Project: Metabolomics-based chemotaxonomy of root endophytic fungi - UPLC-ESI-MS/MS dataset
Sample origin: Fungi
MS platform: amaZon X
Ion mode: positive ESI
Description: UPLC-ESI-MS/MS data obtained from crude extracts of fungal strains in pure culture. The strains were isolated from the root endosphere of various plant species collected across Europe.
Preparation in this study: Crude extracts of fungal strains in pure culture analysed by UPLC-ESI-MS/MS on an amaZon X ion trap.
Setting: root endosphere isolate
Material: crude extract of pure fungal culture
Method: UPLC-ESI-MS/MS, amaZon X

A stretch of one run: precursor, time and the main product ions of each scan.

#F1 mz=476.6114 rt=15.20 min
165.056 44
166.120 5
180.101 29
181.076 6
189.075 26
190.095 8
192.061 5
282.331 13
283.282 5
294.323 38
295.211 5
296.331 29
297.356 8
324.281 15
372.220 6
417.307 8
426.370 19
434.370 6
441.368 97
442.385 40
443.410 6
456.312 9
457.314 9
458.367 100
459.370 24
460.392 19
473.384 7
474.287 20

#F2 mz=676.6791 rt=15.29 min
218.103 14
232.100 10
336.165 100
337.130 22
350.164 54
351.202 13
354.094 6
368.259 4
449.226 13
450.174 5
463.258 31
464.287 6
549.267 52
550.286 12
563.256 96
564.238 27

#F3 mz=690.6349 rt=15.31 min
218.193 4
232.100 17
250.171 4
336.125 54
337.134 12
350.148 100
351.171 14
352.233 5
368.191 10
463.279 31
464.238 7
477.276 15
478.284 4
516.316 6
563.258 94
564.233 21
565.172 4
577.269 54
578.277 12
579.318 5

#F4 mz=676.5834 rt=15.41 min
218.095 13
232.064 6
236.105 7
336.180 78
337.198 17
350.176 44
351.157 10
354.171 8
368.184 6
449.211 12
463.281 30
464.236 8
541.362 5
549.266 45
550.246 14
563.287 100
564.257 28
565.264 5

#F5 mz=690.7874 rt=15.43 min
218.106 7
232.154 20
336.165 53
337.122 6
350.178 100
351.203 19
352.186 4
354.175 4
368.207 10
463.245 20
464.277 8
477.293 15
516.331 6
563.303 97
564.254 24
577.271 60
578.285 16

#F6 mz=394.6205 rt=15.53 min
134.085 100
135.093 12
252.098 4
282.208 7
322.235 30
323.248 39
324.247 6

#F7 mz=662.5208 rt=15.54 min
218.128 13
236.139 4
336.145 78
337.140 16
354.170 7
405.241 33
406.182 6
449.247 32
450.232 7
467.321 5
489.345 78
490.351 19
549.257 100
550.258 18

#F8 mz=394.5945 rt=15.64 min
134.100 100
135.115 10
211.047 7
251.187 10
267.146 16
268.115 57
269.166 24
282.187 9
283.162 4
308.282 5
309.252 5
322.215 28
323.224 40
324.276 9
335.208 6
336.232 4
375.309 5

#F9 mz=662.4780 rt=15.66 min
218.106 17
336.176 95
337.180 17
354.152 12
405.154 8
449.238 31
450.274 8
489.369 17
495.249 8
549.261 100
550.274 21
551.303 19
607.297 8

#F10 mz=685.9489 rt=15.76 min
196.148 6
214.017 6
427.170 7
445.270 6
515.306 5
615.549 5
617.428 5
640.338 100
641.335 35
642.282 9
662.363 4
668.366 24
669.058 5
669.367 19
681.431 5

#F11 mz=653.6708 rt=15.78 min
196.088 6
210.121 10
214.116 5
271.135 11
313.168 34
317.202 7
329.141 22
330.146 6
371.231 100
372.202 18
373.212 5
541.238 6

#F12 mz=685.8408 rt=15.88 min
196.078 22
329.209 6
371.147 7
429.215 7
431.303 14
498.204 4
577.616 13
615.334 5
615.652 5
617.475 9
640.279 100
641.324 41
661.773 5
666.553 5
667.366 6
667.709 6
668.089 10
668.464 25
669.371 28
683.358 9

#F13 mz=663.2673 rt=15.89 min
218.080 11
336.150 66
337.162 16
338.161 6
354.164 12
449.277 28
450.277 8
495.280 29
496.198 20
549.280 82
550.292 26
551.278 96
552.276 29
607.360 100
608.321 26

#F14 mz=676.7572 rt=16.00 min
218.116 14
232.149 8
336.154 81
337.182 17
350.175 48
351.195 11
354.155 14
449.278 17
463.248 24
464.264 8
549.238 49
550.281 11
563.288 100
564.283 27
565.251 5

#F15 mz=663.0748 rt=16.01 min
218.090 11
336.177 83
337.125 12
354.150 10
449.253 27
450.247 7
495.281 7
549.283 100
550.269 21
551.255 21
552.262 5
607.372 14
608.308 5

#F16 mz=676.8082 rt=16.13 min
218.061 9
232.102 9
336.154 91
337.153 15
350.169 48
351.096 7
354.181 12
368.189 5
449.243 14
463.227 28
549.292 40
550.246 9
563.270 100
564.246 18
565.281 4

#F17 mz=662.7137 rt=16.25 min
218.122 12
336.145 87
337.138 19
354.151 14
449.229 41
450.218 6
549.225 100
550.247 23
551.291 7

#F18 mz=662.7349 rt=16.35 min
218.073 10
336.151 80
337.158 17
354.158 9
449.240 31
450.223 9
549.282 100
550.272 22
551.277 6

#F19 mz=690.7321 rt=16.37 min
218.078 6
232.055 25
250.107 4
336.142 46
337.212 8
350.153 90
351.164 17
354.138 7
368.189 16
369.135 4
463.250 29
464.245 10
477.262 12
478.264 5
563.263 100
564.284 21
577.265 54
578.250 16

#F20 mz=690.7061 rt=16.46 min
232.109 13
336.147 42
337.153 8
350.159 100
351.212 13
352.129 5
368.184 11
369.170 4
463.234 22
464.282 8
477.262 13
517.385 9
563.296 93
564.254 21
577.277 41
578.255 13
579.330 4

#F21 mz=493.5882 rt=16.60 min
269.116 13
381.259 100
382.223 26

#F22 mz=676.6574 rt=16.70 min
218.059 17
232.015 9
336.166 100
337.169 18
350.198 45
351.147 10
354.163 13
368.192 6
449.215 15
463.266 36
464.167 6
549.281 52
550.263 19
563.263 96
564.218 23
565.302 4

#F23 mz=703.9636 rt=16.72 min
232.056 14
250.086 10
263.070 17
263.991 4
286.054 4
350.131 47
351.186 10
368.088 8
380.273 7
419.061 29
419.258 20
420.133 20
436.428 4
477.303 17
478.248 4
525.300 6
566.759 7
569.344 100
570.325 26
571.283 14
577.240 40
635.305 4
656.373 4
694.278 4

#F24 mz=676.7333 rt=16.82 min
218.068 11
232.083 13
336.156 99
337.177 23
350.171 54
351.113 12
354.154 7
368.271 5
449.239 13
450.255 5
463.235 31
464.208 5
549.264 44
550.251 11
563.269 100
564.309 31
565.230 6

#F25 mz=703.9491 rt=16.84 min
232.071 26
233.136 8
250.144 4
339.241 8
350.157 100
351.153 14
368.145 13
419.172 20
467.459 5
477.257 29
569.364 20
577.259 89
578.282 19
579.172 5
657.326 4
667.428 7
686.893 4
693.423 7

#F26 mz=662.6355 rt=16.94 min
218.098 10
336.156 100
337.174 21
354.157 11
449.249 33
450.266 7
549.266 99
550.259 23

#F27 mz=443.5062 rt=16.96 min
158.947 4
261.076 56
262.059 4
283.290 4
284.125 4
286.149 10
306.856 5
324.116 5
336.316 4
338.241 4
355.253 5
363.347 7
365.163 5
397.292 4
399.327 8
422.959 4
424.247 100
425.235 42
426.236 8
427.267 7
441.288 6

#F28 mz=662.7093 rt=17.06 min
218.074 13
336.144 90
337.152 13
354.156 8
449.208 30
450.228 8
549.259 100
550.221 25
551.228 6

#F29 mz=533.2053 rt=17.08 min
195.047 100
196.058 8
251.077 57
252.033 11
339.274 27
349.131 12
361.330 5
515.379 4
531.353 70

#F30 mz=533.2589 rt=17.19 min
195.091 92
196.071 5
229.054 4
251.071 54
324.296 6
339.311 24
340.305 10
349.113 18
361.205 6
487.435 4
502.466 4
514.455 10
515.282 8
531.342 100

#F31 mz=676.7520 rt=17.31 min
218.099 14
232.153 8
236.104 4
336.161 81
337.168 18
350.187 45
351.168 11
354.154 9
368.101 6
449.227 16
463.246 29
464.288 9
549.277 45
550.283 12
563.303 100
564.298 24
565.267 4

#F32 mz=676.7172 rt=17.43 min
218.100 13
232.153 6
336.161 84
337.156 14
350.191 46
351.148 8
354.162 9
368.212 5
449.248 14
463.272 27
464.261 8
549.268 42
550.230 12
563.257 100
564.269 24
565.270 4

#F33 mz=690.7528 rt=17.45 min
218.072 5
232.125 15
250.111 5
336.152 52
337.167 10
350.157 81
351.138 17
352.123 5
354.146 5
368.152 13
463.262 25
464.223 6
477.233 13
481.305 6
563.293 100
564.295 23
565.244 4
577.284 54
578.286 12
579.368 4

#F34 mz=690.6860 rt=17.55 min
218.077 8
232.138 14
336.159 59
337.214 6
350.171 100
351.159 22
352.183 5
354.172 4
368.173 10
463.257 30
464.314 6
477.241 15
478.267 5
563.274 93
564.262 22
565.284 5
577.308 52
578.272 14

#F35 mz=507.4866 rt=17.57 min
195.051 100
196.074 13
229.112 6
251.063 66
253.080 6
284.286 5
299.248 12
300.065 10
313.216 24
314.214 5
330.932 5
335.131 8
349.153 20
350.064 5
365.064 8
381.132 10
383.445 5
421.196 17
435.385 7
439.229 8
449.303 5
456.516 5
463.208 7
480.496 11
487.425 6
488.268 5
490.460 7
505.378 20

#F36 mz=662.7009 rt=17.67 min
218.086 12
336.157 92
337.124 18
354.129 9
449.247 35
450.213 8
549.278 100
550.239 25
551.328 8

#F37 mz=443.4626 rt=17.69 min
226.929 17
261.133 34
262.154 5
286.152 9
306.838 39
308.809 24
315.115 5
374.311 5
374.835 5
412.387 9
420.073 5
422.786 5
423.308 10
424.268 100
425.250 36
426.220 5

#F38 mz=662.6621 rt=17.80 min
218.120 15
336.176 88
337.142 19
354.233 8
449.252 35
450.207 9
549.258 100
550.269 26
551.253 9

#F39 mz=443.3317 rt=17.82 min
226.877 11
261.094 20
268.139 5
306.801 30
308.848 5
313.158 6
339.078 5
365.201 6
374.878 5
401.046 5
406.266 7
423.154 9
424.269 100
425.237 27
426.276 5
427.138 8

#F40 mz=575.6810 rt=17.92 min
195.098 7
235.122 100
236.151 8
291.111 80
292.092 16
296.342 11
313.120 8
337.150 11
341.386 12
369.187 8
393.221 20
394.247 7
403.199 9
427.303 8
455.370 9
505.725 9
506.300 7
518.271 7
520.772 9
533.297 17
535.954 9
542.556 7
544.482 14
554.538 7
556.399 8
556.818 12
557.347 19
558.462 9

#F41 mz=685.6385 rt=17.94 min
196.081 9
405.210 6
427.259 5
431.213 5
513.269 6
515.333 6
544.356 5
612.077 5
637.910 5
639.868 6
640.337 100
641.320 30
663.272 6
665.449 9
666.557 8
667.487 11
668.366 43
669.377 23
677.364 10
683.376 5

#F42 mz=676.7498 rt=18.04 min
218.099 9
232.190 7
336.177 94
337.173 21
350.170 50
351.151 9
354.192 6
368.200 5
449.246 17
450.267 7
463.233 33
464.302 8
481.232 4
549.241 44
550.250 12
563.277 100
564.256 26
565.286 9

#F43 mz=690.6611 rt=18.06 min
218.108 6
232.114 20
236.082 4
336.178 50
337.167 13
350.178 79
351.184 22
352.213 6
354.132 6
368.208 13
463.274 25
477.279 11
550.491 4
563.281 100
564.272 20
565.323 6
577.335 54
578.273 13
643.430 7
644.396 8
645.493 7
671.440 4
673.515 7

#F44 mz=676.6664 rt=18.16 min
218.102 10
232.116 4
335.098 4
336.166 100
337.136 13
350.182 41
351.156 8
354.203 12
393.236 4
449.255 16
463.256 25
464.261 7
549.254 45
550.257 13
563.288 85
564.252 24

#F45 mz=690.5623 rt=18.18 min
210.143 5
218.148 5
232.112 19
250.045 7
336.137 47
337.095 7
350.193 98
351.153 22
354.161 11
368.148 10
463.213 28
464.238 6
477.262 11
549.415 8
550.558 5
563.276 100
564.302 29
565.347 5
577.301 69
578.247 9
579.321 6
591.390 7
643.420 13
644.278 8
645.480 8
646.322 5
668.482 5
670.302 6

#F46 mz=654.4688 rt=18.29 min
196.068 87
199.939 5
210.124 100
211.126 9
214.094 69
215.139 8
228.129 29
314.096 7
427.256 21
441.237 25
442.261 6
513.258 5
527.265 23
541.284 38
542.233 17
573.320 5
623.022 5
625.886 5
626.363 26
627.195 5
634.673 6
635.396 7
636.240 6
636.621 11
637.496 6
640.278 5
649.410 11
650.351 7

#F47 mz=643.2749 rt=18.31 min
186.082 12
196.124 100
197.108 51
214.099 30
215.145 26
359.202 15
427.215 23
428.216 11
482.304 10
487.334 7
527.265 18
528.347 36
559.069 9
564.003 8
575.397 7
583.397 7
613.350 21
614.155 10
618.016 8
621.302 11
624.230 19
625.420 13
626.404 13
627.164 7
635.306 7
639.392 10
640.381 12
641.341 28

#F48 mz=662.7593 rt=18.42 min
218.135 20
236.108 6
322.080 4
336.148 92
337.118 22
354.163 11
449.268 33
450.219 9
467.245 7
495.234 13
549.278 100
550.267 25
551.319 37
552.355 11
607.317 17
608.341 4

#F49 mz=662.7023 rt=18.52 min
218.085 10
336.153 84
337.141 19
354.144 10
449.213 26
450.246 6
495.245 13
549.269 100
550.296 19
551.277 32
607.304 25

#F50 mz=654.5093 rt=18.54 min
196.109 90
200.134 5
210.110 100
211.113 9
214.065 50
215.052 4
228.114 34
268.136 9
314.146 10
427.292 12
428.208 6
441.184 25
442.215 5
527.228 21
541.279 37
542.250 16
552.694 10
553.783 5
555.756 5
574.415 5
581.054 6
606.613 7
609.741 6
621.340 6
625.977 7
626.343 16
627.252 8
636.182 11

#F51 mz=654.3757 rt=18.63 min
186.089 9
196.111 100
200.142 6
210.125 99
211.115 8
214.092 39
215.120 6
228.156 28
314.144 10
427.282 17
441.209 19
442.280 7
527.239 34
541.303 48
542.185 7
552.714 47
553.729 13
554.756 7
572.383 6
580.737 6
588.007 10
607.026 9
607.494 6
620.365 7
626.321 16
631.242 5
638.164 6
654.378 57
